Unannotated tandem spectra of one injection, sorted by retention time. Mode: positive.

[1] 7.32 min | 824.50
abundant | 819.3978 341.0261 803.3502 805.3393 812.3337 804.4901 808.5148 801.4696 749.4340
less abundant | 807.4449 821.5292 816.4155 803.3954 726.4039

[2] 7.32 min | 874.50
abundant | 860.4775 861.4959
less abundant | 838.5164 854.4968 864.4920 862.4872 865.4969 341.0264 866.4222
low abundance | 853.4923 850.4323 839.5085 872.4457 867.5067

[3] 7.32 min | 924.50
abundant | 906.4904 909.4895 905.4915 908.5092 341.0327
less abundant | 876.4465 922.0374 913.3804 919.5385 920.5547 909.1953 910.2570 897.5688 910.4732

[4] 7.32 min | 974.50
abundant | 972.5868 971.5682 947.5917 971.3856 960.4802 949.5460 341.0317 959.4765
less abundant | 966.4951 966.5236 949.5895 970.6110 970.1799 965.6456

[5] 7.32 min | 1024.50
abundant | 1003.5280 1019.5635 1004.5815 1007.5803 1006.5592
less abundant | 1005.5669 1018.5325 1008.6564 962.5586 1005.5973 1014.5979 341.0374 1005.8596 1001.4955

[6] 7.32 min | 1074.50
abundant | 341.0357 1058.5856 1057.6337
less abundant | 1066.7893 1051.6606 325.0638 1056.6632 1056.5776 1070.6095 1051.3492 1068.6512 1063.4707 1065.9060 1062.5336

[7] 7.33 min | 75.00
abundant | 59.0496
less abundant | 61.0316 60.0480 69.0440
low abundance | 53.0006 72.0823 55.0540 58.0673 70.0638 56.9615 50.0181 51.0206 58.0268

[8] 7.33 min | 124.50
abundant | 118.0857 58.0649
less abundant | 59.0489 65.0382 73.0636 59.0706
low abundance | 121.0282 77.0383 79.0533 70.0646 84.0444 108.0803 91.0542 55.0520

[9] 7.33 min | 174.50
abundant | 162.1125 149.0229 138.0677 135.0444
less abundant | 157.0989 84.0819 91.0571 118.0856 163.0394 143.0753 159.0720 158.0979 117.0670 110.0715

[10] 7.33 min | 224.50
abundant | 85.0297 205.1634 149.0247 188.0704
less abundant | 134.0625 146.0623 220.1843 159.0677 187.0968 219.1773 91.0539 177.0584 136.0766 77.0413

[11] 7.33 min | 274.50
abundant | 130.0498 149.0235
less abundant | 265.1192 84.0452 91.0552
low abundance | 136.0754 147.0765 129.0655 150.0272 248.0924 131.0523 247.1085 205.0853

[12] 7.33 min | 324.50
abundant | 303.0747
less abundant | 290.1851 304.0805 309.0848 304.2065 130.0504 265.1194 321.1279 283.1757 305.0790 133.0853
low abundance | 188.0689 89.0597 317.2151

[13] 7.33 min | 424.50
abundant | 409.1841
less abundant | 411.2089 410.1913 385.2083
low abundance | 402.2358 412.2097 407.1906 404.1957 133.0867 103.0388 386.2139 421.1670 403.2397

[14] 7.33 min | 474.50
abundant | 463.2917 445.1229 341.0215 472.2728 429.0904 469.2062
less abundant | 445.2679 342.0209 455.2575 464.2930 221.0877 451.1896 446.1231 463.1636

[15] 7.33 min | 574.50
abundant | 561.3132 555.2473 569.2210 553.2345
less abundant | 287.1019 572.3524 556.3495 562.3085 571.2462 557.2787 556.2580 567.2209 133.0862 559.2662

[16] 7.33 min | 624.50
abundant | 616.3748 613.2493 610.1868 612.3204
less abundant | 617.3757 601.2551 615.2548 355.0726 611.1870 613.3122 610.3069 612.1807 608.3336 614.2480

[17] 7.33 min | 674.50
abundant | 654.3369 656.3652 672.3375 670.3582
less abundant | 668.3649 659.2842 655.3453 657.3723 657.2700 616.3717 669.3637 671.3610 652.3459
low abundance | 341.0277

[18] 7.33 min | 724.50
abundant | 642.3912 701.3312 703.2870 715.2943 710.4193 705.3966 341.0282 721.3861 706.4078 709.4229 719.3035 712.4039 705.3090
less abundant | 624.3762

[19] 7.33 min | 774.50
abundant | 767.4329 765.4073 768.4360
less abundant | 766.4097 750.4230 769.4275 751.4197 753.3997 727.4372
low abundance | 754.3927 728.4542 770.3777 758.2265 752.4339

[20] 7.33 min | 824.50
abundant | 803.3887 811.4291 810.4279 813.4408 802.1655 819.3195 805.3632 805.3032 341.0286 809.4325 794.4741
less abundant | 806.4565 727.4516 820.4929

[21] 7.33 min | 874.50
abundant | 860.4900 838.5018
less abundant | 861.4817 862.4877 839.5010 864.4679 852.4816 866.4413 851.4599 854.5103
low abundance | 865.4733 863.3593 853.4675 867.5203

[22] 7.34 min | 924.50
abundant | 905.4918 908.4792 906.5128 341.0323 910.4611 922.0029 907.4861
less abundant | 903.5272 914.2051 904.4375 920.4586 920.5207 917.3293 906.2505

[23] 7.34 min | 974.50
abundant | 961.5222 971.5559 341.0298 963.4999 962.5109
less abundant | 972.6201 972.5567 957.4212 950.6201 963.5546 967.5273 964.4874 962.1949 325.0590

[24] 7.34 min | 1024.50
abundant | 1003.5365 1002.5099
less abundant | 1018.5305 1022.6065 1005.5667 1006.5422 1004.6010 1021.5092 1015.5472 1005.5321 1022.9291 1002.6418 341.0345 1005.6247

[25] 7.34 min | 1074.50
abundant | 1064.5010 1053.3834 1072.6251 1058.5183 1065.4587 1051.8943 1064.4034 341.0349 1063.4637 1061.3923 1055.7773 1067.3320 1062.5013 1062.9618

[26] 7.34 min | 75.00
abundant | 59.0508
low abundance | 69.0459 61.0363 72.0469 70.0638 53.0372 51.0240 60.0487 53.0033 60.0813 58.0655 67.0537

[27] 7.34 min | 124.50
abundant | 118.0849 58.0636
less abundant | 73.0644 65.0366 59.0713 59.0485 84.0436 121.0307 79.0556
low abundance | 77.0387 57.0703 122.0990 72.0801 70.0641

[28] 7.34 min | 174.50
abundant | 149.0251 162.1142 138.0671 135.0466 157.0958 163.0451 135.1029
less abundant | 91.0546 133.0652 163.1184 73.0657 107.0881 81.0708 69.0712

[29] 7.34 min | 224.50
abundant | 205.1599 149.0248 85.0283 188.0712
less abundant | 134.0605 187.0980 220.1822 159.0658 177.0546 136.0754 91.0544 129.0674 146.0605 130.0650

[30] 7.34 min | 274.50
abundant | 130.0502 149.0235
less abundant | 265.1179 84.0447 91.0552 136.0750
low abundance | 147.0764 131.0524 248.0925 150.0260 129.0662 205.0865 247.1096 266.1209

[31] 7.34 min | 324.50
abundant | 303.0731
less abundant | 309.0814 290.1862 265.1164 304.0747 304.2007 322.2167 305.0756
low abundance | 321.1294 283.1752 316.2079 130.0496 297.1514 247.1359

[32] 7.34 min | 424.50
abundant | 409.1838
less abundant | 411.2132 410.1888 385.2086
low abundance | 402.2344 407.1898 412.2041 404.1945 133.0853 386.2117 399.1858 416.2158 103.0388

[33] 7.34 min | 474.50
abundant | 463.2929 472.2736 455.2466 341.0207 445.1182 429.0886
less abundant | 469.2049 464.2914 451.1835 446.1220 463.1545 445.2748 221.0858 342.0238

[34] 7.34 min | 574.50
abundant | 561.3083 569.2216 555.2392
less abundant | 553.2275 557.2676 287.1003 556.3479 571.2357 562.3124 572.3467 564.3039 556.2432 558.2531 554.2463

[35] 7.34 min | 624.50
abundant | 616.3712 613.2476 612.3243 610.1845
less abundant | 612.1805 355.0690 617.3730 611.1834 615.2540 622.3415 610.3176 608.3361 606.2929 605.3312

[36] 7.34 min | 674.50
abundant | 654.3347 656.3619 672.3380 670.3563
less abundant | 655.3307 668.3505 657.3533 652.3416 657.2760 666.3455 671.3197 616.3728 671.3799 653.2407

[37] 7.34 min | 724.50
abundant | 709.4343 703.3173 721.3826 642.3914 717.2936 722.3769 705.3984 719.3155
less abundant | 710.3506 706.3972 702.2977 701.4009 710.4337 701.2706

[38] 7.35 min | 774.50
abundant | 767.4277 765.4041
less abundant | 768.4260 766.4058 753.4109 769.4180 727.4329 751.4218 750.4269
low abundance | 754.4065 728.4438 755.3891 341.0318 749.4322

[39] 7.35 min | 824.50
abundant | 821.3450 803.3621 817.4150 809.3674 341.0259
less abundant | 819.3676 805.3362 804.3149 809.4358 801.3208 812.4213 816.4521 808.4130 810.4498

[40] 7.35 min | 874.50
abundant | 860.4837
less abundant | 861.4926 862.4929 864.4691 854.5073
low abundance | 838.5143 853.5191 839.5128 863.4820 866.4654 851.4913 840.5388 851.3579 850.4832

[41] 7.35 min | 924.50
abundant | 905.4883 908.4747 906.4910
less abundant | 341.0321 913.4308 901.3879 902.4849 909.5162 907.4749 920.4963 918.4769 908.2698 903.4539 922.4956

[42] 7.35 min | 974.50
abundant | 961.5199 971.5646 972.5897 963.5019
less abundant | 962.5484 960.5455 952.4625 341.0353 970.3456 962.4721 325.0498 950.5995 965.5761 953.2821

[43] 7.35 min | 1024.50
abundant | 1003.5289 1002.5501 1005.5515 1013.6169 1021.5430 1004.5355 1011.5545 1008.6760 1006.5447 1001.4775
less abundant | 1000.5576 1007.5486 341.0360 1018.5195

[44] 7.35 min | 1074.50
abundant | 1054.9180 1050.5695
less abundant | 1065.4895 1064.5105 1069.3745 1066.8545 1054.5332 1051.4836 1063.5337 1059.7903 1055.5098 1072.5048 1069.6854 1062.5105

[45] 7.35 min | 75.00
abundant | 59.0492
less abundant | 69.0431 61.0342
low abundance | 53.0025 60.0795 73.0638 60.0573 72.0804

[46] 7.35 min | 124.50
abundant | 118.0867 58.0656 59.0494
less abundant | 79.0552 77.0396 73.0660 65.0384 59.0726 91.0548 84.0449 121.0308 93.0572 106.0650 70.0658

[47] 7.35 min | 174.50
abundant | 162.1131 138.0671 149.0252 135.0453
less abundant | 105.0352 157.0955 163.1186 163.0434 135.1028 120.0820 91.0539 73.0652 59.0492 152.1444

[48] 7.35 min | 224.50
abundant | 205.1572 85.0274 149.0218 134.0583 188.0671
less abundant | 187.0975 165.0579 220.1820 159.0647 91.0521 133.0982 217.1086 129.0671 136.0760

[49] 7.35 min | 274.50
abundant | 130.0489 149.0228
less abundant | 84.0437 265.1177 91.0531
low abundance | 136.0751 147.0760 131.0526 150.0267 248.0906 129.0661 247.1089 205.0873

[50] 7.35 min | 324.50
abundant | 303.0736
less abundant | 265.1178 290.1863 309.0812 305.0824 321.1417
low abundance | 304.2053 130.0490 322.2132 316.2075 304.0800 301.1455 89.0592 133.0867

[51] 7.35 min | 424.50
abundant | 409.1849
less abundant | 410.1900 411.2138 385.2101
low abundance | 402.2346 407.1910 412.2070 404.1996 133.0874 416.2158 386.2151

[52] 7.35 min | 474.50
abundant | 472.2766 463.2963 455.2516 341.0223 445.1199
less abundant | 469.2042 429.0908 445.2739 459.2735 446.1239 221.0847 463.1583 456.2607 464.2946

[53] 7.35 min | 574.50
abundant | 561.3075 555.2389 569.2197
less abundant | 556.3412 572.3404 557.2670 553.2268 562.3152 571.2368 287.1010 564.3192 556.2508 567.2099 559.2964

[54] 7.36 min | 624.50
abundant | 616.3699 613.2518 612.3203 610.1807
less abundant | 611.1818 617.3762 615.2451 601.2548 613.3156 355.0705 612.1766 614.3164 610.3087 614.2511

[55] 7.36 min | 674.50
abundant | 654.3350 656.3627 672.3370
less abundant | 671.3473 655.3382 668.3515 670.3314 652.3577 657.3734 670.3871 616.3682 657.2838 666.3610 653.3784

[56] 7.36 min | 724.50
abundant | 705.3879 703.3011 709.4171 721.3753 642.3862 711.3831 710.4299 709.2614 706.3980 712.3737 704.2988
less abundant | 701.3089 719.3015 722.3925

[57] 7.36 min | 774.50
abundant | 767.4275 765.4017
less abundant | 768.4309 766.4101 750.4210 753.3932 751.4322 769.4209
low abundance | 727.4348 754.4117 770.3978 759.2271 341.0295 758.2344

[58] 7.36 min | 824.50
abundant | 810.4089 803.3387 811.3846 804.3500 341.0313 814.4126 816.4490 809.4236 808.4600
less abundant | 805.3047 727.4340 817.3296 807.3914 806.4732

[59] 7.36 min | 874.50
abundant | 860.4940 861.4881
less abundant | 862.5045 851.4684 864.4788 838.5083
low abundance | 852.4729 865.4784 866.4614 853.4698 856.5250 341.0363 850.4699 867.4337

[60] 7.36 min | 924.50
abundant | 905.4858 908.4644 909.5080 922.0059 910.4776 341.0343 908.5119
less abundant | 912.4598 906.4739 919.5047 903.3842 920.5549 920.4928 916.4115

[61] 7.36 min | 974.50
abundant | 972.5667 971.5394 963.5301 966.5986
less abundant | 959.5693 960.5377 952.5446 341.0253 961.5179 954.4467 958.5392 974.5076 964.4641 960.4114

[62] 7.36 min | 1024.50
abundant | 1005.5496 1019.5425 1003.5578 1003.5137 1004.5485
less abundant | 1006.5398 1002.5475 1018.5270 341.0316 1021.5547 1012.6058 1007.5669 1017.9252 1010.3600

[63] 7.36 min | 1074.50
abundant | 1056.5409 1033.5015
less abundant | 1069.5038 1052.5479 1061.3678 1056.8453 1054.4662 1065.4250 1063.9551 1051.4943 1058.5341 1070.9730 1071.3335 1066.7715

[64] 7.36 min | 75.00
abundant | 59.0480
less abundant | 69.0426 70.0651
low abundance | 53.0011 60.0460 61.0352 72.0786 58.0682

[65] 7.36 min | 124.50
abundant | 118.0866 58.0650
less abundant | 59.0485 59.0724 73.0637 121.0293
low abundance | 84.0441 119.0884 122.0942 77.0384 65.0376 91.0521 114.0904 70.0635

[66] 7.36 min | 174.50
abundant | 162.1132 149.0247 105.0348 77.0372
less abundant | 163.0400 138.0669 59.0518 135.1061 93.0691 117.0644 73.0644 135.0430 158.0981 163.1193

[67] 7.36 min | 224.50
abundant | 205.1575 149.0222 134.0588 85.0275
less abundant | 188.0702 187.0967 159.0636 220.1785 165.0509 133.0997 146.0599 222.1109 203.0484 77.0380

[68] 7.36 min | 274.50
abundant | 130.0512 149.0247
less abundant | 84.0450 265.1213 91.0549 136.0770 147.0784
low abundance | 129.0672 248.0947 150.0270 131.0549 247.1124 83.0603

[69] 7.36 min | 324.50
abundant | 303.0758
less abundant | 309.0825 265.1202 133.0886 290.1872 130.0501 304.0820 301.1423 304.2118 302.1092
low abundance | 177.1149 303.1476 319.1429 205.0997

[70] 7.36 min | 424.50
abundant | 409.1824
less abundant | 411.2014 410.1882 385.2083
low abundance | 402.2321 407.1897 412.2072 404.1929 133.0846 416.2110

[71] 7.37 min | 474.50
abundant | 472.2753 455.2479 463.2907
less abundant | 341.0180 469.2058 445.1164 429.0934 133.0849 221.0847 445.2777 446.1203 471.2381 453.2302 342.0186

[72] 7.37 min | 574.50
abundant | 561.3135 555.2335 564.3129
less abundant | 562.3173 553.2343 556.3471 569.2252 557.2567 571.2397 559.2885 570.2736 572.3488 287.1026 557.3471

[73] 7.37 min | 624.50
abundant | 616.3713 613.2482 612.3221
less abundant | 610.1832 614.2552 615.2632 601.2703 622.3400 355.0711 611.1783 617.3818 608.3236 612.1826 610.3171

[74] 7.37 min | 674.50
abundant | 656.3516 654.3383 670.3721 672.3235
less abundant | 659.2753 657.3588 652.3507 655.3343 668.3660 671.3154 657.2728 669.3278 658.3691 616.3679

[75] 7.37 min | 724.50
abundant | 703.2973 642.3913 717.2969 705.3807 709.4274 721.3602 722.3762 701.3174 715.3045 707.4083 719.2742
less abundant | 719.3469 683.4127 643.3937

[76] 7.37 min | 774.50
abundant | 767.4255 765.4017
less abundant | 768.4293 766.4103 727.4316 751.4215 769.4157 753.4059 750.4237
low abundance | 761.2704 759.2378 755.3988 754.3996 728.4440

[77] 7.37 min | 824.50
abundant | 803.3305 809.4666 807.3974 811.3940 810.3687 801.4564 817.3361 814.4039 802.3481
less abundant | 811.4933 808.4710 806.4794 767.4379 805.3805

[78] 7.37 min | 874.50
abundant | 860.4877 838.5085
less abundant | 861.4859 862.4848 851.4763 864.4838 866.4584 854.4630 863.4131 871.3823 852.4547
low abundance | 839.5232 836.4855 853.5109

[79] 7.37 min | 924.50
abundant | 908.4866 904.5181 909.5094 906.5316 910.4586 903.5065 911.4711 912.4206 915.4835 918.4317 914.4503
less abundant | 921.4854 907.4801 910.5310

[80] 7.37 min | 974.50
abundant | 971.5566 961.5303
less abundant | 972.5793 964.5652 341.0264 972.4348 959.5449 963.4876 289.9249 950.5941 958.5070 955.4377 962.5176 952.5234

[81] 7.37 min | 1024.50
abundant | 1005.5565 1004.5386 1006.5507 1022.5797 1001.6044 1002.5504 1007.5995
less abundant | 1016.6182 1020.5575 1010.3958 1019.5541 1003.5482 341.0294 1015.6019

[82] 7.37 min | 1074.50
abundant | 341.0341 1062.4521 1057.6094 1064.7520
less abundant | 1058.9259 1058.5032 1054.7362 1070.0256 1051.5354 1056.5178 1056.6050 1067.7032 1068.3678 1066.5959

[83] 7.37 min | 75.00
abundant | 59.0512
less abundant | 69.0441 61.0365
low abundance | 73.0636 53.0066 60.0430 72.0805 53.0401 70.0563 55.0551

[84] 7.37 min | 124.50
abundant | 118.0863 58.0650
less abundant | 59.0489 77.0383 65.0380 73.0645 59.0726 114.0883 121.0275 72.0811 91.0529 84.0426 51.0226
low abundance | 70.0647

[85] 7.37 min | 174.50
abundant | 105.0328 162.1122
less abundant | 149.0217 77.0376 138.0643 157.0963 135.0432 163.0380 120.0796
low abundance | 91.0514 170.0914 73.0644 149.1131 171.1431

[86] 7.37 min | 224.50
abundant | 149.0225 205.1589 188.0700 134.0588 85.0284 187.0966
less abundant | 220.1798 159.0635 165.0551 203.0546 207.1741 91.0528 217.1062 93.0690

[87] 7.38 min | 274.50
abundant | 130.0511 149.0246
less abundant | 265.1192 84.0450 91.0555 136.0764
low abundance | 147.0774 150.0273 248.0943 129.0677 131.0533 247.1121 205.0878

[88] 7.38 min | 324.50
abundant | 303.0753
less abundant | 290.1899 265.1157 309.0840 133.0882 317.1130 304.0743 301.1379
low abundance | 321.1349 130.0507 305.1547 285.2135 304.2043 319.1208

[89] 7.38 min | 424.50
abundant | 409.1827
less abundant | 411.2053 410.1879 385.2057
low abundance | 402.2333 407.1904 404.1941 412.2120 133.0857 103.0390 416.2128 386.2103 421.1689

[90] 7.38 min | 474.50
abundant | 472.2789 455.2508
less abundant | 445.1213 463.2946 341.0181 469.2112 463.1591 456.2592 446.1246 429.0930 459.2628 445.2730 133.0854 453.2433

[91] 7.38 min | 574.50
abundant | 561.3170 569.2250 555.2439
less abundant | 553.2254 564.3077 572.3493 562.3076 556.3487 570.2305 571.2391 287.1033 569.2911 325.0583 559.2965

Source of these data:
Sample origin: Homo sapiens
Acquired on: TripleTOF 5600+
Method: SWATH positive mode
Clinical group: NASH with hepatocellular carcinoma
Material: serum
Dataset: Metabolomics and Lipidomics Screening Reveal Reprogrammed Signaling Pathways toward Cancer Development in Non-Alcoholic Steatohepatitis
